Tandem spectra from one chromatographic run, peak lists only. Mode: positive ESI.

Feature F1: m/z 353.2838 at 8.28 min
[74.103,28]|[75.101,7]|[183.118,3]|[270.114,16]|[311.174,7]|[311.185,14]|[353.281,100]

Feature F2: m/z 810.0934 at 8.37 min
[264.267,31]|[384.384,13]|[392.292,19]|[419.351,57]|[618.617,22]|[630.613,100]|[632.621,15]|[648.639,16]|[669.622,27]|[792.662,18]

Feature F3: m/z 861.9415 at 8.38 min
[354.408,100]|[508.539,2]|[646.643,3]|[662.617,5]|[664.650,4]|[676.630,17]|[803.642,3]|[826.704,14]|[844.715,9]|[861.945,29]

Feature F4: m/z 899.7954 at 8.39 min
[184.073,9]|[264.267,5]|[508.545,5]|[509.542,5]|[632.635,22]|[714.643,9]|[794.681,60]|[812.694,36]|[839.696,25]|[899.794,100]

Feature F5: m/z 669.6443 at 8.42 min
[266.283,3]|[284.296,4]|[633.640,8]|[634.569,2]|[651.646,100]

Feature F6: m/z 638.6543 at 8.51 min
[59.063,15]|[337.274,8]|[339.293,26]|[341.305,26]|[551.598,6]|[580.603,19]|[603.535,46]|[620.624,37]|[621.320,8]|[638.660,100]

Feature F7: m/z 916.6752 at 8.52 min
[184.075,1]|[634.644,1]|[652.668,2]|[711.643,1]|[733.609,8]|[813.674,1]|[814.717,1]|[857.604,11]|[858.687,16]|[916.678,100]

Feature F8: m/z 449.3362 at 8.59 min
[59.062,69]|[321.207,7]|[321.238,2]|[322.215,4]|[428.343,3]|[449.335,100]

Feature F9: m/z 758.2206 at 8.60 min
[184.072,10]|[281.051,16]|[341.019,6]|[355.070,4]|[369.342,4]|[415.028,5]|[429.085,6]|[429.108,5]|[503.103,13]|[758.220,100]

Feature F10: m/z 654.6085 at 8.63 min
[339.289,25]|[341.305,13]|[353.306,17]|[355.319,33]|[367.326,6]|[581.229,7]|[619.570,100]|[636.659,20]|[637.296,14]|[637.577,15]

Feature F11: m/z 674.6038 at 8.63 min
[284.337,27]|[292.292,24]|[354.411,15]|[391.324,73]|[639.488,31]|[639.587,18]|[656.622,100]|[656.655,27]|[657.528,63]|[657.576,81]

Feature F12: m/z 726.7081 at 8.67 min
[59.063,10]|[88.116,4]|[308.294,34]|[339.296,17]|[388.260,7]|[611.526,6]|[620.620,7]|[668.635,5]|[685.430,19]|[726.707,100]

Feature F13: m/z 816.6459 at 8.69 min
[184.074,39]|[185.077,5]|[636.653,3]|[654.654,3]|[654.681,3]|[675.629,100]|[798.687,3]

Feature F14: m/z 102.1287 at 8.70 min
[58.067,5]|[60.048,66]|[60.084,27]|[74.098,3]|[84.081,2]|[102.128,100]

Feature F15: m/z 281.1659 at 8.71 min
[121.028,4]|[122.031,4]|[123.032,3]|[149.023,51]|[150.025,84]|[151.028,100]|[205.091,6]|[206.089,5]|[207.090,17]|[281.166,23]

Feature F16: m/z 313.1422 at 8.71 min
[65.042,3]|[91.055,66]|[121.026,3]|[149.021,100]|[205.088,17]|[239.060,2]|[240.130,2]

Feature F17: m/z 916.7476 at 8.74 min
[184.073,7]|[858.689,100]|[916.741,40]

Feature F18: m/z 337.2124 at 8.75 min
[59.064,100]|[279.086,4]|[337.214,73]

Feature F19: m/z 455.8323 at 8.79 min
[124.999,3]|[163.020,3]|[321.209,100]|[354.417,5]|[407.309,9]|[407.327,6]|[455.833,34]

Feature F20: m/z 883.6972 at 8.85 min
[184.072,8]|[711.623,6]|[835.620,10]|[872.706,100]|[873.705,4]|[883.693,33]

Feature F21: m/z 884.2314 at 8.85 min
[184.074,17]|[689.644,3]|[690.639,2]|[711.625,8]|[712.638,4]|[835.618,13]|[836.620,8]|[872.707,100]|[873.712,94]|[874.714,3]

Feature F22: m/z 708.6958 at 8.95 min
[59.063,10]|[263.238,4]|[407.315,56]|[409.329,77]|[411.345,47]|[435.347,11]|[575.502,13]|[603.532,100]|[632.636,4]|[708.691,94]

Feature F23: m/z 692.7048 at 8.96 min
[59.063,7]|[301.143,5]|[302.146,4]|[413.265,9]|[414.268,15]|[577.520,44]|[674.690,3]|[674.749,3]|[675.487,2]|[692.697,100]

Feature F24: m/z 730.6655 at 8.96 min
[339.289,12]|[392.292,7]|[452.519,100]|[589.556,3]|[730.665,7]

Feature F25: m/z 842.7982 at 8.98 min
[184.073,10]|[452.518,100]|[662.680,12]|[680.689,18]|[824.708,3]

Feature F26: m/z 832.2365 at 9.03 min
[184.072,7]|[281.053,5]|[355.070,22]|[415.033,3]|[429.092,6]|[647.590,4]|[689.636,6]|[690.647,37]|[691.657,42]|[832.240,100]

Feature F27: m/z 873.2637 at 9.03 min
[125.000,3]|[184.074,100]|[185.076,10]|[870.915,5]

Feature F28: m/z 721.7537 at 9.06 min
[59.062,37]|[88.114,21]|[397.275,87]|[424.378,14]|[580.532,26]|[606.553,100]|[663.674,25]|[686.610,61]|[686.649,15]|[704.641,20]

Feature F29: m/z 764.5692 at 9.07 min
[59.063,2]|[102.127,10]|[184.073,4]|[579.536,5]|[623.497,2]|[623.517,2]|[663.447,3]|[760.590,2]|[762.162,2]|[764.579,100]

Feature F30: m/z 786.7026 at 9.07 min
[88.113,26]|[184.072,100]|[395.356,27]|[489.396,86]|[491.411,38]|[508.585,17]|[597.476,29]|[597.509,14]|[599.498,48]|[769.637,40]

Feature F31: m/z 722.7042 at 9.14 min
[59.064,13]|[421.330,60]|[423.347,65]|[425.363,54]|[549.468,9]|[603.532,100]|[607.543,12]|[617.547,12]|[705.471,13]|[722.710,43]

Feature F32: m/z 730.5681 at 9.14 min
[307.296,2]|[339.289,33]|[340.400,2]|[341.294,1]|[367.312,1]|[392.289,14]|[452.523,15]|[462.292,3]|[589.550,15]|[730.570,100]

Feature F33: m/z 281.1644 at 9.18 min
[121.029,4]|[122.033,3]|[123.033,3]|[149.022,59]|[150.026,71]|[151.028,100]|[205.081,3]|[206.089,9]|[207.092,15]|[281.165,24]

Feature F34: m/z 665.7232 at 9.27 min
[102.128,20]|[496.272,9]|[497.267,11]|[552.325,6]|[553.341,11]|[564.606,100]|[578.620,7]|[608.392,6]|[609.393,17]|[665.726,48]

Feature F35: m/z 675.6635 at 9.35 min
[360.352,16]|[640.628,100]|[658.638,3]|[675.666,13]

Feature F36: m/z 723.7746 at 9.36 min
[337.272,19]|[338.278,19]|[423.386,6]|[424.392,5]|[425.399,22]|[426.400,35]|[607.390,7]|[663.453,24]|[688.632,100]|[706.641,10]

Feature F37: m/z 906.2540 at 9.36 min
[147.064,2]|[207.031,2]|[221.084,3]|[266.999,1]|[281.054,4]|[341.019,4]|[355.070,11]|[429.085,17]|[503.111,2]|[906.260,100]

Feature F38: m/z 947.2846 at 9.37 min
[59.063,4]|[382.438,4]|[383.433,2]|[383.443,2]|[739.648,2]|[863.670,4]|[911.562,2]|[922.702,3]|[922.739,2]|[947.282,100]

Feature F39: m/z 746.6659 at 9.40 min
[184.074,61]|[269.222,12]|[287.234,13]|[355.405,16]|[425.408,52]|[605.549,100]|[631.566,6]|[654.661,7]|[688.667,7]|[729.644,32]

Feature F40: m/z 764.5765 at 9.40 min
[102.128,10]|[465.398,3]|[491.411,4]|[577.503,7]|[579.534,4]|[623.510,4]|[663.456,4]|[663.648,5]|[706.717,2]|[764.574,100]

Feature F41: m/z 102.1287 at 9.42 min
[57.073,2]|[58.068,6]|[60.048,93]|[60.084,28]|[74.098,4]|[84.083,2]|[102.128,100]

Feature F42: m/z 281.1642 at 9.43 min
[121.027,3]|[122.033,4]|[123.034,2]|[149.023,58]|[150.026,74]|[151.028,100]|[205.084,4]|[206.088,8]|[207.092,16]|[281.166,21]

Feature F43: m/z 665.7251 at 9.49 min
[88.114,7]|[495.259,6]|[496.272,12]|[497.274,18]|[550.488,6]|[553.334,17]|[564.611,10]|[578.623,100]|[609.402,12]|[665.725,41]

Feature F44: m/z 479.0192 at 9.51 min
[88.113,100]|[89.114,21]|[256.998,5]|[444.284,6]

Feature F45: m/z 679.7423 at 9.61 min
[88.113,11]|[592.637,100]|[679.742,25]

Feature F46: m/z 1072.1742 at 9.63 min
[480.551,100]|[1053.899,2]|[1072.176,36]

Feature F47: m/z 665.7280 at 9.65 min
[496.262,6]|[497.281,5]|[553.334,5]|[578.614,10]|[592.634,100]|[609.387,11]|[630.550,5]|[647.619,19]|[647.664,6]|[648.660,4]

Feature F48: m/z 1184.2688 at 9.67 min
[592.641,100]|[592.685,2]|[1068.892,9]|[1184.261,66]

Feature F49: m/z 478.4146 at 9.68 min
[88.113,100]

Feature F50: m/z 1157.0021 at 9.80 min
[494.563,100]|[766.683,2]|[1071.880,7]|[1071.933,3]|[1074.888,2]|[1157.010,78]

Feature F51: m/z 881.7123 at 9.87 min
[197.080,7]|[535.471,21]|[536.471,27]|[595.458,7]|[601.515,6]|[610.491,7]|[622.506,6]|[823.674,100]|[823.720,9]|[864.694,34]

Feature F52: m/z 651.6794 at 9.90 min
[298.305,6]|[338.370,3]|[354.373,14]|[591.643,6]|[604.631,28]|[604.663,3]|[633.616,3]|[633.644,13]|[634.634,6]|[651.674,100]

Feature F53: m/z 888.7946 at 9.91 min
[59.064,2]|[88.113,11]|[575.504,2]|[577.516,7]|[601.516,2]|[603.535,2]|[607.465,1]|[703.661,4]|[871.731,4]|[888.787,100]

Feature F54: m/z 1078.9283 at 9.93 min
[264.270,3]|[616.605,10]|[618.611,3]|[633.633,3]|[634.617,14]|[650.642,4]|[651.645,5]|[652.649,5]|[1060.912,100]|[1078.930,82]

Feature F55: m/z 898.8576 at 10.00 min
[508.580,77]|[597.484,6]|[598.489,17]|[599.499,51]|[600.504,94]|[601.507,100]|[602.519,18]|[603.523,20]|[863.738,9]|[881.747,92]

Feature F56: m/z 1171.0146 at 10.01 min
[508.581,100]|[1171.027,60]

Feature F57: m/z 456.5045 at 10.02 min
[283.316,4]|[300.325,23]|[301.329,100]|[302.332,99]|[456.505,64]

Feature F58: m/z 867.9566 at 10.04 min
[88.112,66]|[89.116,35]|[495.446,49]|[523.470,94]|[563.777,37]|[563.809,65]|[564.785,100]|[564.813,77]|[565.791,49]|[612.889,71]

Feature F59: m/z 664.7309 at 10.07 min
[439.201,5]|[440.194,5]|[495.266,8]|[496.268,17]|[551.335,5]|[552.331,22]|[608.395,21]|[618.698,5]|[646.695,4]|[664.727,100]

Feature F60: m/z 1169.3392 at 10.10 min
[59.066,1]|[522.598,2]|[534.603,7]|[535.581,3]|[535.598,9]|[535.623,3]|[1063.927,1]|[1114.912,14]|[1169.345,100]

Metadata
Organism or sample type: Mus musculus
Treatment: high-fat diet plus streptozotocin
Material: dorsal root ganglia
Time: 16 weeks of age
Strain: C57BL/6
Study: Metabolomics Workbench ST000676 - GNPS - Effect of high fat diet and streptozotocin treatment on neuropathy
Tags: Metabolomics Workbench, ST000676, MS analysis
